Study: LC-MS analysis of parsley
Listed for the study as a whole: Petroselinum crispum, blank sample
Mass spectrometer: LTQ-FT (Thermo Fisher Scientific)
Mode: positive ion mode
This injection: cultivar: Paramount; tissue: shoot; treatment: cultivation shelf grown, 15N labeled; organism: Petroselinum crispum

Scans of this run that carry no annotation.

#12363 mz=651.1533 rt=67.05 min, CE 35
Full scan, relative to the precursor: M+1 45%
271.0837 100
403.2750 2
433.1566 6
475.2171 3
501.2141 2
519.2492 66
565.1840 6
619.2055 1
633.2238 2
641.4884 2

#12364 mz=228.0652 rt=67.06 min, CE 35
166.1165 7
169.0001 7
172.0599 7
182.0229 7
184.0924 9
185.0480 4
186.9769 100
191.9431 5
193.1557 3
198.1329 5
200.0721 5
210.0140 36
210.9699 3
213.1537 5

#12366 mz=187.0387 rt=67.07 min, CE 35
115.0392 23
122.9702 2
131.0213 11
143.0239 100
144.9677 2
145.9049 3
158.9895 17
169.1277 6

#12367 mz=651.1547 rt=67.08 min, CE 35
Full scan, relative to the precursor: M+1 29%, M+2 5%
271.2053 100
403.2123 3
433.1108 5
475.2068 3
501.2639 2
519.2419 65
565.1281 6
607.1052 2
618.4196 2
623.1714 1
632.3551 2
633.3486 4

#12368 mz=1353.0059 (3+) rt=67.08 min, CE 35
627.5631 64
667.4119 22
1011.7759 27
1092.0273 49
1110.5134 26
1133.1516 25
1144.1052 52
1158.9333 27
1223.3475 27
1232.0696 43
1237.3833 100
1433.3993 90
1633.2357 20
1928.0731 60

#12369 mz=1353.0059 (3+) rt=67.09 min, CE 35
627.1238 32
775.3689 29
930.8729 36
1016.8494 49
1052.7413 45
1092.3113 34
1139.7318 43
1177.0776 34
1334.3649 35
1396.9176 30
1490.6724 100
1491.7496 52
1624.6501 32
1626.3566 35

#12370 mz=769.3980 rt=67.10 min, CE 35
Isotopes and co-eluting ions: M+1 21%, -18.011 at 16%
401.3016 20
413.3447 19
463.4578 34
557.0475 23
607.2460 25
615.7995 53
640.2220 21
651.3090 20
673.0795 21
689.3378 22
725.9045 26
750.3329 32
751.4521 100
752.5095 19

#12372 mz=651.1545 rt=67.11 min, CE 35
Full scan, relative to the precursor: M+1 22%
271.0374 100
403.2595 3
433.1432 7
475.1827 3
501.1829 1
519.1329 67
565.0308 6
607.2441 2
632.3757 2
633.4691 2

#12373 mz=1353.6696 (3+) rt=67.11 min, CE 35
765.3328 41
1042.5609 13
1140.5129 13
1250.6292 27
1265.7426 39
1286.8627 70
1314.1276 52
1321.4791 53
1365.6235 25
1382.6110 49
1633.3690 55
1654.9042 100
1698.2823 46
1960.7213 29

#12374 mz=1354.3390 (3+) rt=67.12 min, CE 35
1061.3159 28
1139.0728 33
1170.6810 32
1278.7664 21
1326.0803 21
1332.6760 31
1336.0352 22
1383.9669 24
1456.2603 32
1478.0480 60
1490.5750 100
1496.6873 30
1633.7751 63
1635.8932 18

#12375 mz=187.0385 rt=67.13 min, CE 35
115.0136 23
122.8817 2
124.9773 1
127.0307 3
131.1066 12
142.9737 100
145.1160 2
145.8881 2
158.9896 17
169.0231 7

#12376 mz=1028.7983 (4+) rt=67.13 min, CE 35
922.6317 49
966.3438 55
1008.6494 57
1013.3667 82
1091.3811 100
1142.2346 36
1167.9835 34
1168.7251 40
1226.3481 43
1227.5759 79
1244.5900 39
1383.2094 72
1384.1066 87
1385.3826 39

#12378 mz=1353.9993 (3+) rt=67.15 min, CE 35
511.1924 37
628.5973 31
645.0585 39
765.1702 52
1308.9451 50
1309.7118 44
1313.8674 44
1405.8149 32
1490.2072 52
1490.9318 97
1542.9945 40
1584.3237 95
1589.9537 37
1625.0114 100

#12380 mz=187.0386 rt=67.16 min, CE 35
115.0280 22
127.0279 1
130.9739 10
139.0238 2
141.1251 1
142.9700 100
145.0874 2
145.8597 5
159.0094 17
168.9858 6

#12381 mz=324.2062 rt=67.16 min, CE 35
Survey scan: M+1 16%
212.1419 2
268.1470 100

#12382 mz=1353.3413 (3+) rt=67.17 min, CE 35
407.4351 35
510.9440 23
817.9860 23
985.4183 54
1273.6108 54
1313.6091 65
1334.6670 86
1391.5978 95
1614.7214 35
1633.0084 100
1640.7866 32
1799.0170 94

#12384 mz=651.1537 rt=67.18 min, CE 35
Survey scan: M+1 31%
271.1201 100
313.1689 1
403.3116 2
433.1411 7
475.1599 2
501.1849 1
519.2549 65
565.1774 6
607.2183 1
632.4107 2
633.3759 4

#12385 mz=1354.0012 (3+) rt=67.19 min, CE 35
511.5265 9
1012.4064 33
1052.5593 11
1091.8148 17
1221.7035 85
1226.4578 61
1260.0092 10
1266.7935 70
1273.8477 100
1389.2723 48

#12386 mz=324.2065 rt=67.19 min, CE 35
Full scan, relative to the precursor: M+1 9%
212.1125 3
268.1677 100

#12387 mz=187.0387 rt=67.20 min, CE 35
96.9815 2
115.0021 24
127.1363 2
130.9119 13
139.0540 1
141.0282 2
142.9694 100
145.0150 2
145.9770 3
159.0601 19
169.1279 12

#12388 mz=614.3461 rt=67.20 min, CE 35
335.2034 12
364.6826 12
479.2846 30
506.2559 12
539.2498 18
541.1970 16
554.5270 18
570.3755 18
572.7846 13
586.5981 12
590.9016 13
595.2051 28
596.3301 100
597.2902 23

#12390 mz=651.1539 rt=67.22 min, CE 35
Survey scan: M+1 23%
271.0705 100
313.1918 2
403.2640 3
433.1053 5
475.2425 4
501.3000 1
519.2418 61
565.1287 5
607.3873 1
618.1208 2
632.4765 3
633.4103 2

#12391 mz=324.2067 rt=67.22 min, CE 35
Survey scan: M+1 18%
212.1487 3
268.1581 100

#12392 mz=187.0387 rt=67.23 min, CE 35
108.9881 2
115.0122 26
122.9805 2
124.9000 2
127.0536 2
130.9979 14
139.0740 1
142.9608 100
145.9536 4
151.0748 1
159.0417 19
169.0274 10

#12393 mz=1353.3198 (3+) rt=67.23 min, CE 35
991.0272 31
1079.2269 13
1184.5380 64
1234.8256 13
1260.2175 65
1332.2516 27
1355.3949 100
1405.7914 58
1624.9746 22
1862.4948 20
1962.3776 9

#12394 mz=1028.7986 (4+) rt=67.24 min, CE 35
774.9973 38
775.7177 50
888.8254 44
889.5669 73
966.1594 55
981.9967 58
982.7859 68
1075.1647 91
1167.7631 41
1168.5048 60
1196.6935 40
1227.5010 100
1282.1714 56
1383.9193 68

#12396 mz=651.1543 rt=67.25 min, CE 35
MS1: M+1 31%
271.0715 100
313.1120 1
367.2371 1
403.0966 2
433.1433 6
475.2792 3
501.1486 1
519.1537 60
565.2386 5
618.1193 1
632.5427 2
633.4208 3

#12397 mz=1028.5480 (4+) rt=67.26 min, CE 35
624.9023 48
786.3239 56
859.7340 62
888.4677 77
907.3353 37
966.0286 62
1012.9717 48
1074.9329 65
1091.3490 96
1132.2122 53
1141.1460 66
1167.9426 100
1227.0428 36
1227.7241 58

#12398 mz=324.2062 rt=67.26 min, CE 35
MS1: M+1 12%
212.0960 4
268.1503 100

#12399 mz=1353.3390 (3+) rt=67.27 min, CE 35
496.2526 9
500.5744 12
1089.2495 11
1170.1672 27
1218.5027 100
1291.1941 34
1391.0378 23
1424.3315 69
1600.4657 56
1636.8660 54
1654.1031 43
1790.9496 49

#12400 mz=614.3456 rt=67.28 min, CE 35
411.3739 14
439.4434 42
445.7137 21
450.0676 27
479.0899 33
480.1658 22
496.7282 26
509.4214 36
551.4641 27
567.6704 14
570.5379 14
595.8401 100
596.6046 65
597.4966 25

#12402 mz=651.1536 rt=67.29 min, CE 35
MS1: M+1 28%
271.0797 100
403.1962 2
433.1284 5
475.1697 3
501.2307 1
519.2656 72
565.3120 4
607.3908 1
618.5472 1
623.5063 1
632.4745 2
633.4320 3

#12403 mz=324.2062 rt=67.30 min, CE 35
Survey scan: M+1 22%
212.1516 3
268.1580 100

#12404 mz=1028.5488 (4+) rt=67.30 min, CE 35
889.1221 95
981.9500 77
983.0758 47
1010.6409 51
1013.1542 100
1074.3264 46
1075.4890 70
1091.4143 56
1132.3818 64
1167.9387 71
1168.6768 79
1197.1992 51
1227.6167 53
1383.9557 87

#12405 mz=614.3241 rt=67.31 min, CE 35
352.9804 21
411.4417 14
479.5341 43
511.8320 19
515.5261 24
553.5912 17
556.4525 17
569.4116 21
570.5623 15
583.8618 18
586.6384 16
595.3388 70
596.4145 100
597.5392 15

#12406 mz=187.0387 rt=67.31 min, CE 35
98.9391 2
115.0145 26
122.9970 2
124.8588 2
127.0188 3
131.0154 17
139.0622 4
141.0253 3
143.0230 100
146.0476 8
159.0599 23
168.9339 25

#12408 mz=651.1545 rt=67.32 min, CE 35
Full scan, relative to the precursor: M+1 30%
271.0714 100
313.1418 2
403.2723 2
433.0360 6
475.1808 3
501.3729 1
519.1501 61
565.2394 6
632.2341 2
633.2271 4

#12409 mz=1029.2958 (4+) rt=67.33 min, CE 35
624.5998 52
775.3536 43
889.0823 76
922.8253 48
967.7992 46
982.1820 66
1012.9585 54
1075.4974 86
1091.6760 54
1092.7474 53
1132.3488 71
1168.4905 100
1262.1497 65
1282.0985 60

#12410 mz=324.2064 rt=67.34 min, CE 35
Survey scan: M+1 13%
212.0495 3
268.1777 100

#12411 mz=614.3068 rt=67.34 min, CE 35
369.3108 23
425.3434 22
441.4242 31
507.6539 20
562.2050 21
564.4548 22
567.5345 28
569.1396 37
570.3894 20
578.3922 22
582.3519 22
595.5142 100
596.4482 43
597.4445 39

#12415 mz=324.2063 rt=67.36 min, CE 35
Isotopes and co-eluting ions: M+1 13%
212.1601 3
268.1785 100

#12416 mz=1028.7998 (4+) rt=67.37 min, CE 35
866.3562 40
922.5830 55
925.4240 49
982.6099 49
1006.5602 62
1008.4949 75
1010.2144 51
1013.3535 76
1091.5382 76
1122.7366 43
1168.1125 100
1227.4673 96
1228.3616 80
1280.7330 50

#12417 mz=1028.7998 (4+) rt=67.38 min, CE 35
824.0570 29
860.1870 23
889.3451 70
981.9976 30
982.9657 27
1009.3273 35
1075.9158 28
1089.4297 24
1132.4744 27
1168.3894 100
1212.1184 26
1227.7245 38
1262.9973 31
1383.4456 41

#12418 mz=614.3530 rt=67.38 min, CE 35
364.0966 17
405.3027 17
439.2536 14
463.2175 17
479.4765 23
493.3467 14
554.9272 16
567.9557 25
583.8764 15
586.8873 25
595.6047 63
596.4330 100
597.2763 46
604.8495 23

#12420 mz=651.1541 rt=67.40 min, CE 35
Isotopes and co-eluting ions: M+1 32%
271.1075 100
403.1345 2
433.2024 4
475.1509 4
501.2580 1
519.1628 52
565.1817 4
607.3356 1
632.3873 3
633.3915 3

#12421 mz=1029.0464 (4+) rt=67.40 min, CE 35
775.1948 33
788.6168 52
888.7758 100
889.3837 33
895.4545 38
956.6536 36
981.7607 51
1012.6835 60
1088.8669 41
1120.4199 34
1132.1799 40
1168.1907 61
1282.1654 44
1457.5632 32

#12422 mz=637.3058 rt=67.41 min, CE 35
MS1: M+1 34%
208.9879 14
277.0424 6
303.2286 5
359.2015 92
360.3428 5
385.3226 13
403.4260 18
413.2121 9
489.3936 15
506.5079 19
507.3102 100
561.3647 16
618.4937 7
619.4533 13

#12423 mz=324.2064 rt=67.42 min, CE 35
212.0934 3
268.1704 100

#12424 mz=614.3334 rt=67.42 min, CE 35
271.1558 29
347.9921 18
432.0862 61
434.3776 19
460.4729 36
462.4535 25
478.7202 28
503.9445 22
526.3446 18
567.8823 35
581.5771 25
595.4211 98
596.3482 100
597.6927 69

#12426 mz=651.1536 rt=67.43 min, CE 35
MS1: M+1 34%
271.0754 100
403.2471 3
433.0769 5
475.2856 4
501.2382 1
519.1610 62
565.1788 7
606.8234 1
619.2326 1
632.5288 5
633.3992 3

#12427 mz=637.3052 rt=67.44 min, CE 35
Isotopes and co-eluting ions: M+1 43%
209.1217 10
303.2685 5
315.1881 4
326.3782 4
359.2264 92
383.0336 5
385.3255 9
403.3079 27
413.2582 4
489.3896 8
506.5135 19
507.3858 100
618.3724 5
619.2985 9

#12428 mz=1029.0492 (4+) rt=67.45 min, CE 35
824.1539 19
859.3519 18
888.1738 21
950.6339 36
981.8600 47
1009.6357 24
1010.5536 23
1013.1425 65
1091.5863 17
1099.7275 19
1131.4822 45
1168.0149 100
1168.9563 17
1233.6562 23

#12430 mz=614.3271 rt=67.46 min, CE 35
297.3586 28
329.0997 37
369.0899 29
370.3994 26
479.3845 45
525.2891 26
539.2547 30
547.1901 29
553.6442 26
554.8575 53
595.5279 100
596.4236 71
597.4294 38
602.3307 43

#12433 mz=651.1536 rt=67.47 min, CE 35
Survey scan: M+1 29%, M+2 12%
271.0565 100
313.2851 1
403.2503 2
433.1666 8
475.1771 4
501.2243 2
519.1505 61
565.1905 7
618.4677 1
632.4346 5
633.3517 4

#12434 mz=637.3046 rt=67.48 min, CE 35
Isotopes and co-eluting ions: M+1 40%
209.1123 10
277.1237 7
359.2186 82
383.3234 5
385.3404 14
403.1121 26
413.2838 5
439.1464 5
489.3429 14
506.3140 7
507.3480 100
561.4282 15
618.2707 5
619.2711 19

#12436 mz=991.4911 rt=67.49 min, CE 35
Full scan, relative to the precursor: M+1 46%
663.2721 6
680.5132 7
681.6094 69
699.4086 18
753.6531 3
791.2703 3
793.7512 2
811.5060 14
828.6398 24
829.5007 100
843.4607 13
861.4802 9
937.5459 2
973.5133 9

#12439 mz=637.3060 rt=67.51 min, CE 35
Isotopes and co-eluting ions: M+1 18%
209.0601 18
277.1308 8
291.1165 5
303.2450 4
315.1627 7
359.2028 100
385.2132 12
403.2766 22
489.3434 8
506.5273 18
507.3045 83
561.2327 17
618.4754 5
619.4433 18

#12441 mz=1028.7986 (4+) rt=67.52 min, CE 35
685.8662 42
860.6385 35
889.0897 55
950.7332 48
981.9817 69
996.4484 43
1010.3386 57
1013.0859 39
1074.9727 79
1145.6123 54
1168.0605 74
1212.0990 100
1282.3121 64
1283.1779 43

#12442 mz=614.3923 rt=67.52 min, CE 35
335.8540 14
431.7571 23
484.0996 16
501.0353 30
516.3327 17
540.4269 21
546.7326 16
568.1371 21
570.4487 18
586.6277 34
591.4658 31
595.4995 100
596.4579 91
597.4325 32

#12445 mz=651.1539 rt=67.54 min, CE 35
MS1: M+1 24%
271.0885 100
403.2503 2
433.2095 5
475.2387 4
501.1522 2
519.1153 62
565.1157 7
618.1382 2
632.3100 5
633.2662 2

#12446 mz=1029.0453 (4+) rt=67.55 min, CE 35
774.6588 23
807.9150 22
823.8473 22
888.9296 51
950.5111 40
982.0996 43
1008.6213 27
1010.4888 59
1075.4255 39
1132.0542 38
1167.9131 100
1168.9922 23
1232.6290 40
1281.8925 21

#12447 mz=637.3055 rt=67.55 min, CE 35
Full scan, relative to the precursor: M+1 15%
209.1048 16
315.2637 6
359.2011 70
383.3673 5
385.2881 12
403.2519 27
439.2604 5
488.9341 8
489.5377 5
506.2167 16
507.2851 100
561.3467 11
618.5118 11
619.3660 20

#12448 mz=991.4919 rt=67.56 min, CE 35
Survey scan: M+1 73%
501.3665 6
663.3975 6
680.7576 5
681.6216 47
699.4614 14
793.6068 2
811.5582 9
826.3457 2
828.4187 13
829.5449 100
843.4716 8
861.4196 11
915.7319 2
973.4744 10

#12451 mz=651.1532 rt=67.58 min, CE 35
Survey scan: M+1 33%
271.0799 100
313.1577 1
403.1908 1
433.1089 3
475.1284 4
501.0727 1
519.2441 57
565.1506 5
607.3413 2
618.5884 2
632.4040 3
633.4005 3

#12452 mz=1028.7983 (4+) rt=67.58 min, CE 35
775.1936 46
786.5571 30
823.9054 36
859.9001 36
889.2576 35
925.0344 45
925.6399 32
981.3835 40
982.4579 96
1075.1809 100
1131.9445 68
1168.4832 42
1197.9287 62
1262.1699 35

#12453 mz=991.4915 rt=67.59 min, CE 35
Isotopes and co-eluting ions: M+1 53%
663.4871 3
681.4375 56
699.2043 12
714.4153 4
739.5037 2
753.6423 7
811.3872 11
828.4213 13
829.5272 100
843.4116 9
861.4934 6
915.4697 2
972.5320 3
973.4427 7

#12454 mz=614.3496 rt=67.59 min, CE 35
380.7816 21
452.2915 29
501.3745 25
514.0897 21
549.9986 50
556.5345 23
567.1944 31
577.3933 28
581.4032 30
582.5787 33
590.7894 32
595.5218 57
596.3069 100
597.3546 91

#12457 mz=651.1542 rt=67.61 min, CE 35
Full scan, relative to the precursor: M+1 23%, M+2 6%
271.0722 100
313.2191 1
403.2859 1
433.0798 7
475.2120 3
519.2138 58
565.0987 5
632.4101 4
633.5554 3

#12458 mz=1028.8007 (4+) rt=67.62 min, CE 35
775.4221 25
889.6256 73
925.4283 34
982.0262 78
983.1191 47
1011.0588 27
1013.3223 37
1075.5171 100
1092.0409 35
1168.2589 48
1168.9543 31
1198.1000 32
1200.1206 27
1262.2931 54

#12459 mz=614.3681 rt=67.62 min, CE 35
247.2288 25
479.2461 20
480.3221 19
508.3326 19
532.2523 18
556.1271 19
565.7864 28
569.3682 19
572.8002 20
582.5723 38
595.3214 58
596.2674 100
597.2380 44
604.8138 34

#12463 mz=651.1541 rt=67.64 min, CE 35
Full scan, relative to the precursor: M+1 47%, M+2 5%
271.1803 100
313.1695 1
403.2388 3
433.0596 4
475.2872 3
519.1774 61
565.2175 4
607.2430 2
618.4355 1
632.3951 3
633.2985 4

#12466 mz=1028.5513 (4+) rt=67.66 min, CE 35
775.4129 67
866.5656 53
888.4767 96
889.5118 55
907.0204 50
925.3687 100
956.1470 45
981.8051 74
1074.9066 66
1132.1752 95
1167.1865 72
1168.4299 78
1261.7502 58
1282.0815 46

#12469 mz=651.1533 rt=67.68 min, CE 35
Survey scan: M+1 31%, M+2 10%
271.0880 100
313.1985 2
403.1827 2
433.0989 5
475.2300 3
501.2714 2
519.1729 72
565.3147 6
618.4412 2
632.4470 4
633.3907 4

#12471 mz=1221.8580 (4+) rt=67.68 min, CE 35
666.2306 6
866.0875 4
878.1504 15
879.1335 6
890.4601 11
960.1761 4
975.0277 6
978.0804 16
990.0811 35
991.1469 8
1070.2042 5
1090.0402 100
1090.9708 22
1491.2019 4

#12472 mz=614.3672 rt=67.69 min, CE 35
358.4225 19
476.1727 18
491.9218 22
506.2819 72
538.3275 20
568.5648 36
569.3560 19
570.5074 45
578.9797 21
581.6589 28
589.2469 20
596.0536 100
596.9066 19
597.5162 33

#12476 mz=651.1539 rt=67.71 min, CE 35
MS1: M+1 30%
271.1533 100
313.0285 2
403.2687 2
433.1503 5
475.2058 4
501.2798 2
519.2529 63
565.1888 6
607.4081 1
618.2015 2
619.1993 1
632.3883 3
633.3303 4

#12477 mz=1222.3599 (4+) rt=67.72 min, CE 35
661.7712 8
766.0549 12
778.1869 11
858.4056 9
878.2039 13
890.0345 21
978.1207 49
990.1912 39
991.0785 7
1090.1948 100
1091.2498 33
1203.3870 9
1305.8340 8
1333.5587 6

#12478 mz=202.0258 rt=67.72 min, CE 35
118.0058 2
145.9720 7
173.9697 100

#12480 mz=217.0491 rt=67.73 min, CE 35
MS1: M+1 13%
115.0709 2
116.9832 3
145.0387 2
158.0284 1
161.0589 7
173.0058 15
185.0353 38
189.0606 24
202.0421 100

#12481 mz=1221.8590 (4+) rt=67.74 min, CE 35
878.1633 37
879.3199 6
890.2258 11
978.1238 15
990.1729 46
991.2731 14
1090.1486 100
1091.0964 29
1180.4130 6
1185.6959 7
1364.4010 7
1371.2573 9
1466.4366 8
1774.7626 7

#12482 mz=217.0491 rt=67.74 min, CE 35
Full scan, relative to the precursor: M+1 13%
115.9732 2
117.1040 2
145.0693 2
146.0327 2
161.0559 8
162.1262 6
172.9257 14
174.1231 17
185.0157 36
185.9728 39
189.0300 21
189.9925 22
201.9879 92
203.0853 100

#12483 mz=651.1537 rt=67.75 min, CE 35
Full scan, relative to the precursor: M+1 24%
271.1436 100
403.1709 3
433.2050 7
475.2086 3
501.2021 2
519.2355 67
565.1781 6
606.2381 1
607.1769 1
618.3738 2
619.2658 1
632.5901 5
633.5357 1

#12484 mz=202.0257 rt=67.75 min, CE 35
117.9477 2
146.0628 5
173.9677 100

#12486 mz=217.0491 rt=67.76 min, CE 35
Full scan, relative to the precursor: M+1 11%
114.9957 2
117.0801 3
145.0442 2
158.1562 1
161.0523 9
173.1167 17
184.9860 40
189.0067 25
202.0140 100
203.1060 1

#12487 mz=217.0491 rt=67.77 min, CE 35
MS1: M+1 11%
115.0142 2
117.0351 2
146.0195 1
158.0988 2
160.9959 7
162.0238 6
173.0195 16
174.0259 12
185.0055 34
186.0619 24
189.0679 25
190.1147 15
201.9691 100
203.0072 68

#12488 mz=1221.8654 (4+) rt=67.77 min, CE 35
878.1711 16
890.0583 15
891.0886 10
970.2449 5
978.2029 21
979.2135 10
990.1289 53
991.0588 15
1070.2573 5
1090.1357 100
1091.1083 37
1297.3528 6
1407.7209 6
1415.0065 6

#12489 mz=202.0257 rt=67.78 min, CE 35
118.0609 2
146.0244 6
173.9675 100

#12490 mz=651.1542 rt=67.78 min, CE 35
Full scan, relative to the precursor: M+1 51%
271.0989 100
313.2025 1
403.2233 2
433.2301 7
475.1326 3
501.0945 1
519.1562 57
565.2322 5
607.2276 2
618.2849 2
632.3328 3
633.3074 4

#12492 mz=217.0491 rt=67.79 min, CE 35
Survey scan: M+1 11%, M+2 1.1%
115.0407 1
117.0821 2
145.1167 3
157.9832 1
161.0865 9
173.1053 16
185.0112 38
189.0901 26
202.0004 100
203.0537 2

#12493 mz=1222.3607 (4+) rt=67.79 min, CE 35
767.1591 10
778.1901 12
878.2167 16
879.1675 15
890.1503 16
891.1299 7
978.1161 16
979.1753 12
990.1084 53
991.2159 10
1090.0544 100
1091.3406 26
1296.4706 10
1371.5438 6

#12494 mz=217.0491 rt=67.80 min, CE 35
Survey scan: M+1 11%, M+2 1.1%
116.0145 2
117.1016 2
118.0910 2
158.0479 2
160.9837 7
162.0341 6
173.0176 12
174.0323 17
184.9693 24
185.9857 39
188.9857 18
190.1055 24
201.9940 75
203.0524 100
